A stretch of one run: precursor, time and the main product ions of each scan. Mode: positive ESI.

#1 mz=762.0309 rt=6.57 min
large (> 15 %): 184.0726 185.0756
small (≤ 15 %): 86.0978 124.9997 166.0620 186.0769 759.1560

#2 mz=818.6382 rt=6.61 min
large (> 15 %): 760.5851 818.6373
small (≤ 15 %): 184.0721 633.5728 677.5439

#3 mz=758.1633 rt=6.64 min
large (> 15 %): 184.0734
small (≤ 15 %): 125.0003 185.0776 615.5256 616.5275 617.5200 617.5461 740.6250

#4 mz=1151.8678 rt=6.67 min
large (> 15 %): 748.5923 760.5872 761.5873 782.5682 783.5610 783.5927 1151.8666
small (≤ 15 %): 184.0740 504.3465 577.5258 599.5039 600.5080 723.4579 723.4940 724.4738 724.5038 748.5593 749.5748 762.5818 782.6315 784.5540 786.6029 787.5999 808.5869 809.5685 810.6069

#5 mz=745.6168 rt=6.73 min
large (> 15 %): 184.0727 602.5227 603.5259 604.5291 745.6162
small (≤ 15 %): 313.2739 314.2775 315.2827 316.2867 601.5150

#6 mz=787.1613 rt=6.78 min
large (> 15 %): 184.0728 185.0754
small (≤ 15 %): 86.0977 124.9999 166.0625 504.3439 522.3540 523.3559 784.0862 785.0911

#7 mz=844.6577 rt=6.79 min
large (> 15 %): 786.6002 844.6514
small (≤ 15 %): 184.0730

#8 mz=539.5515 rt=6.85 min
large (> 15 %): 264.2691 265.2725 521.5135
small (≤ 15 %): 236.2365 237.2396 252.2686 253.2712 256.2630 282.2796 283.2838 491.5033 503.5028 519.8559

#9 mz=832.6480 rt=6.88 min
large (> 15 %): 774.6009 832.6453
small (≤ 15 %): 184.0729 603.5385 604.5389 649.5190 745.5565 773.5075

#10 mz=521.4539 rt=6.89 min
large (> 15 %): 521.4601
small (≤ 15 %): 81.0720 95.0874 97.1002 121.0982 135.1151 183.1715 211.2132 236.2399 237.2340 252.2707 253.2756 264.2680 265.2731 282.2759 283.2761 285.2471 491.4970 503.5074

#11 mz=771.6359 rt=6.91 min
large (> 15 %): 628.5403 629.5428 630.5463
small (≤ 15 %): 184.0735 340.2942 341.3033 342.3085 343.3118 344.3155 627.5371

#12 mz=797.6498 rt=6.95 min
large (> 15 %): 184.0730 656.5593 797.6456
small (≤ 15 %): 367.3199 368.3204 369.3257 592.5400 608.5708 614.5192 628.5354 654.5562 655.5544 738.5120 779.6442

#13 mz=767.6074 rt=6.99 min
large (> 15 %): 626.5190 627.5348
small (≤ 15 %): 164.0062 330.2775 339.2915 340.2948 341.3051 395.3181 604.5308 625.5231 628.5386 724.4987 750.5443

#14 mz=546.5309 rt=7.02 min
large (> 15 %): 262.2531 511.4660 546.5264
small (≤ 15 %): 109.0995 236.2313 250.2463 252.2670 255.2316 264.2699 271.2290 272.2237 273.2304 280.2659 282.2878 283.2677 284.3006 285.2408 286.2456 287.2429 299.2560 300.2616 301.2608 314.2744 510.4604 528.5106 529.3782 529.4653 529.4985

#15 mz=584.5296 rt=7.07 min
large (> 15 %): 311.2584 312.2612 313.2657 549.4802
small (≤ 15 %): 137.1290 219.2110 220.2123 238.2259 239.2294 283.2271 284.2281 285.2382 286.2458 287.2480 310.2455 314.2849 315.2839 338.2790 339.2857 340.2946 341.2986 547.4767 548.4847 566.5399 566.5618 567.4882

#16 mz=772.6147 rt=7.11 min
large (> 15 %): 630.5510 631.5566
small (≤ 15 %): 184.0727 629.5483

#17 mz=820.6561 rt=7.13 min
large (> 15 %): 679.5660 762.5984
small (≤ 15 %): 184.0726 393.3361

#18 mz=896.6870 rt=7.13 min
large (> 15 %): 813.6234 838.6312
small (≤ 15 %): 184.0716 679.5721 710.6073 711.6105 711.6318 755.5928 812.6083 836.0428

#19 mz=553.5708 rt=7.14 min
large (> 15 %): 264.2682 265.2717 517.5172 535.5277
small (≤ 15 %): 252.2677 253.2709 270.2781 271.2823 282.2795 283.2824 505.5168 533.8235 534.5240

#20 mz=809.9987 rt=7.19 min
large (> 15 %): 184.0725 605.5455 627.5314 668.5668 751.5190 788.6176 789.6193 790.6232
small (≤ 15 %): 146.9800 185.0725 186.0671 467.2545 469.2646 504.3413 505.3383 506.3382 507.3487 526.3460 627.5792 654.5528 668.5967 669.5576 791.6295 807.9849 808.0250 808.0591

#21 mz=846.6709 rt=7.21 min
large (> 15 %): 788.6168 846.6663
small (≤ 15 %): 184.0734 705.5781

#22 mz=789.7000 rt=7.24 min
large (> 15 %): 184.0728 185.0753 787.1012
small (≤ 15 %): 86.0976 125.0001 184.8560 184.9627 524.3716 525.3741 606.5549

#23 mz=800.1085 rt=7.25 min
large (> 15 %): 184.0726 339.2890 603.5315 621.5476 658.5748 751.5228 788.6178 789.6221 800.1008
small (≤ 15 %): 185.0762 313.2718 365.3141 605.5381 619.5779 627.5295 627.5507 628.5375 630.5604 631.5560 656.5588 657.5616 659.5804 752.5229 752.5411 762.5834 781.6443 782.6554 790.6346

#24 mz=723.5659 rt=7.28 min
large (> 15 %): 580.5390 581.5429 582.5434 723.5611
small (≤ 15 %): 579.5339

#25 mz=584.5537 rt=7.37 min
large (> 15 %): 285.2423 313.2736 339.2897 549.4879
small (≤ 15 %): 211.2048 229.2140 265.2529 299.2571 311.2578 567.4965

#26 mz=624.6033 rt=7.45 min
large (> 15 %): 325.2388 353.2698 547.4717 589.5074 624.6012
small (≤ 15 %): 59.0621 121.1024 237.2213 264.2657 265.2492 311.2577 312.2572 313.2723 324.2589 326.2772 327.2822 338.2738 339.2831 340.2916 341.2952 352.2874 379.3033 381.2996 606.5688 606.5883 607.5145 622.5538 622.6122

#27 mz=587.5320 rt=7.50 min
large (> 15 %): 313.2684 314.2740 315.2782 552.4988 587.5264
small (≤ 15 %): 285.2387 286.2444 287.2502 288.2509 311.2599 312.2619 316.2826 339.2865 340.2957 341.2980 342.3037 550.4930 551.4898 551.5079 570.5054

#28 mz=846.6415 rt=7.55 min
large (> 15 %): 661.6120 788.6110 846.6313
small (≤ 15 %): 184.0727 184.1822 185.0793 660.5961 663.5812 666.6323 683.6492 684.6396 705.5801 787.5462 787.5760 803.5419

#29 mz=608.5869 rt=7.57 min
large (> 15 %): 339.2891 440.2099 496.2698 552.3295 573.4905
small (≤ 15 %): 233.1935 235.2011 243.2092 261.2183 265.2540 283.2653 285.2408 309.2404 311.2558 313.2733 327.0799 328.0760 337.2745 338.2072 341.3084 383.1382 384.1490 439.1977 495.2690 551.3375 575.5145 591.4946 591.5403

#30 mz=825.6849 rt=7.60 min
large (> 15 %): 184.0731 684.5919 825.6769
small (≤ 15 %): 185.0768 642.5623 653.5893 681.6071 682.5869 683.5833 766.5534 766.6080 814.7045 815.6880

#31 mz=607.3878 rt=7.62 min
large (> 15 %): 439.2032 495.2649 551.3288 607.3849
small (≤ 15 %): 327.0752 383.1353 383.1632 605.4783

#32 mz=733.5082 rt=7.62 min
large (> 15 %): 184.0727 733.5054
small (≤ 15 %): 71.0640 185.0669 185.0813 339.2863 340.3004 341.2924 342.2924 392.2942 393.2872 591.5389 592.5494 592.5658 685.4330

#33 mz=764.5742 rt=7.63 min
large (> 15 %): 663.4554 764.5760
small (≤ 15 %): 102.1285 184.0717 185.0815 439.2058 495.2688 551.3276 579.5354 607.3888 607.4403 623.5836

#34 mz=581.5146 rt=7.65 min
large (> 15 %): 264.2675 279.2879 299.2594 313.2795 327.2891 339.2941 563.4943 563.5194 563.5600
small (≤ 15 %): 95.0883 97.1035 149.1297 265.2742 266.2859 267.2934 278.2819 278.3031 279.3013 283.2875 285.2531 292.2938 293.3045 297.2931 299.2803 311.2549 518.4661 545.5465 545.5751

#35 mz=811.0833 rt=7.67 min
large (> 15 %): 184.0738 627.5840 670.5955 751.5746 752.5952
small (≤ 15 %): 185.0764 510.3808 587.6019 605.6129 626.5627 626.5847 627.5170 627.6280 628.5472 628.5745 628.6057 630.5975 630.6238 630.6518 648.6354 669.5826 670.5690 750.5783 750.5909 751.5054 752.5196 752.5675 808.0525

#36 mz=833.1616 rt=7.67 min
large (> 15 %): 833.1534
small (≤ 15 %): 184.0735 517.8355 518.3575 612.5928 612.6161 613.6245 630.5871 630.6098 630.6318 631.6387 647.5924 648.6021 773.5119 774.5721 795.6109 795.6766 795.7125 803.6044 803.6367 803.6592 813.6641 813.7002

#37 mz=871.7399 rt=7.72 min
large (> 15 %): 813.6824
small (≤ 15 %): 184.0734 646.6151 686.6155 808.6604 811.6535

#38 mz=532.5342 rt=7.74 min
large (> 15 %): 151.0958 515.4003 532.5327
small (≤ 15 %): 89.0605 133.0908 143.0179 329.2088 333.2937 497.4142 515.4532 515.4936

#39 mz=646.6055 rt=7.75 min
large (> 15 %): 264.2684 628.5972 646.6106
small (≤ 15 %): 252.2722 262.2523 263.2543 280.2574 282.2842 298.2700 339.2830 339.2986 364.3698 408.3760 408.3968 610.5743 611.5634 616.6032 628.5176 628.5421 641.5186 641.5416

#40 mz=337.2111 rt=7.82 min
large (> 15 %): 59.0626
small (≤ 15 %): 55.0572 81.0707 133.1064 165.1210 194.0899 236.1451 254.1494 263.2501 279.0913

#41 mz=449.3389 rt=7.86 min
large (> 15 %): 59.0631 449.3408
small (≤ 15 %): 401.2342 431.2930

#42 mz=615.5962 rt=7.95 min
large (> 15 %): 314.2770 315.2803 340.2930 341.2962 342.2994 580.5286
small (≤ 15 %): 313.2736 316.2831 339.2893 578.5208 579.5259 598.5379

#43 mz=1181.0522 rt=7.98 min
large (> 15 %): 313.2702 339.2873 551.5004 577.5161 586.5381 612.5557 1181.0675
small (≤ 15 %): 311.2461 551.4673 551.5302 569.4987 586.4823 586.5720 587.5287 595.5257 595.5439 618.5330 642.5687 711.6127 744.2938 827.7105 858.6028 859.0992 859.1240 918.7006

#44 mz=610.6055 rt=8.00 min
large (> 15 %): 311.2558 313.2743 339.2885 341.3067 575.4997
small (≤ 15 %): 59.0614 219.2157 237.2116 247.2375 263.2352 265.2600 266.9938 270.2463 281.0591 309.2400 311.2880 326.3024 337.2748 354.3404 355.0726 574.5815 575.5680 577.4938 577.5220 592.5770 593.5178 603.5524 610.5983

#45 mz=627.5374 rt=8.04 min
large (> 15 %): 327.2890 328.2926 339.2891 340.2931 592.5393
small (≤ 15 %): 271.2438 289.2693 341.3122 345.2972 591.5309 609.6033 610.5575

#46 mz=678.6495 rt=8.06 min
large (> 15 %): 59.0628 304.2686 339.2881 340.2966 341.2933 378.3155 379.2895 381.3010 601.5220 643.5526 661.5059 661.5683
small (≤ 15 %): 199.0832 236.2462 303.2714 327.2891 353.2763 377.3020 563.5010 566.3635 580.5106 580.5461 602.5645 641.5629 642.6051 660.6192 661.4312 661.4522

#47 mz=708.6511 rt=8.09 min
large (> 15 %): 88.1130 708.6487
small (≤ 15 %): 88.0743 184.0679 262.2383 321.2105 322.2065 322.2217 341.3147 495.2576 495.2821 551.3204 604.5639 607.3935 647.4986 648.4279 648.4818 648.5145 660.5016 663.4523 663.4927 673.5858 675.4522 675.4871 691.4691 691.5236 691.6090 706.4291

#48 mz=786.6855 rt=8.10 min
large (> 15 %): 184.0727 606.6158 624.6266
small (≤ 15 %): 284.2984 768.6599

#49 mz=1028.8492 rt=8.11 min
large (> 15 %): 339.2910 391.2838 603.5336 638.5709 1028.8483
small (≤ 15 %): 113.1323 149.0219 167.0333 261.1469 279.1545 282.2797 308.3005 313.2765 365.2983 408.3104 621.5414 621.5651 649.5222 718.5867 719.0768 737.5828 738.0892 970.6782 1011.7266

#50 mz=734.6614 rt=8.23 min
large (> 15 %): 88.1131 184.0721
small (≤ 15 %): 185.0765 309.2780 336.1844 431.3463 549.4918 609.2567 616.6133 617.5939 617.6129 628.6100 629.6085 646.6257 647.6129 674.4618 674.5070 732.2059 732.2561

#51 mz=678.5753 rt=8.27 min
large (> 15 %): 355.2836 678.5676
small (≤ 15 %): 205.1913 245.2191 271.2378 289.2527 291.2411 313.2650 340.2900 353.3080 354.2972 357.3227 379.2768 381.2951 405.2974 407.3181 409.3279 573.4799 573.5101 601.5120 616.6000 643.5466 660.6489 661.4318 661.4617 661.5544 661.5866 676.4047

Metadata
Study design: Huh-7 (HuH-7 Lok) hepatoma cells with stable overexpression or shRNA knockdown of NAFLD-associated genes (GCKR, PPP1R3B, TM6SF2) were lipid-starved and loaded with oleic acid. Untargeted lipidomics compares each modified line with its vector or non-targeting control.
Run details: run type: pooled QC; method: positive mode QTOF lipidomics
Study: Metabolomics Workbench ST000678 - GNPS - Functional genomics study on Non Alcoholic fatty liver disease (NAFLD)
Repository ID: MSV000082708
